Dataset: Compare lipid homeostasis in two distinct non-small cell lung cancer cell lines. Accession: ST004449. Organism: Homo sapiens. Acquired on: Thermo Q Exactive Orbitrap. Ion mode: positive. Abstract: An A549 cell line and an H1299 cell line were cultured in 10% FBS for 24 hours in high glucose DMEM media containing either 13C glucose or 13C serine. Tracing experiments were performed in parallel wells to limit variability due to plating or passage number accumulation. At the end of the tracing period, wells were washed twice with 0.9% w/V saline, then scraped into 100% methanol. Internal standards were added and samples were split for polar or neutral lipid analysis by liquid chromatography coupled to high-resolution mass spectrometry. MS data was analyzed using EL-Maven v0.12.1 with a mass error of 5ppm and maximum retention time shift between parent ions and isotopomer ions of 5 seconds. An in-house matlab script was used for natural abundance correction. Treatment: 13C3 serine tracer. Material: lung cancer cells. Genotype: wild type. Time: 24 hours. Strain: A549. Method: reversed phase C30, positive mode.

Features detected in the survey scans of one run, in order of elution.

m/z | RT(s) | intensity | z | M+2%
776.558 | 110 | 3.2e5 | 2 | -
849.602 | 110 | 2.8e5 | 2 | -
606.436 | 110 | 2.5e5 | 3 | -
805.578 | 110 | 2.5e5 | - | -
587.424 | 110 | 6.3e5 | 2 | -
616.444 | 110 | 5.6e5 | 2 | -
747.535 | 110 | 4.9e5 | - | -
638.459 | 110 | 4.9e5 | 2 | -
558.402 | 110 | 4.6e5 | - | -
667.481 | 110 | 4.5e5 | 2 | -
674.488 | 110 | 4.2e5 | 2 | -
719.016 | 110 | 4.1e5 | - | -
754.544 | 110 | 3.4e5 | - | -
609.940 | 110 | 3.2e5 | - | -
543.398 | 110 | 3.2e5 | - | -
536.392 | 110 | 2.4e5 | 2 | -
529.884 | 110 | 2.2e5 | - | -
558.384 | 110 | 1.8e5 | - | -
414.306 | 112 | 8.0e5 | 1 | -
732.662 | 112 | 7.7e5 | 1 | -
387.181 | 112 | 5.3e5 | 1 | -
760.694 | 112 | 5.3e5 | 1 | -
645.467 | 112 | 5.2e5 | 2 | -
665.657 | 112 | 4.4e5 | 1 | -
456.317 | 112 | 4.3e5 | - | -
696.502 | 112 | 4.2e5 | 2 | -
717.615 | 112 | 4.1e5 | 1 | -
211.169 | 112 | 3.5e5 | - | -
623.455 | 112 | 3.4e5 | 2 | -
446.275 | 112 | 3.3e5 | - | -
254.212 | 112 | 3.3e5 | - | -
594.433 | 112 | 3.3e5 | 2 | -
565.412 | 112 | 3.2e5 | - | -
326.254 | 112 | 3.2e5 | - | -
702.650 | 112 | 3.2e5 | - | -
412.291 | 112 | 3.1e5 | - | -
683.611 | 112 | 3.0e5 | 1 | -
572.420 | 112 | 3.0e5 | 2 | -
657.594 | 112 | 2.8e5 | - | -
392.265 | 112 | 2.3e5 | - | -
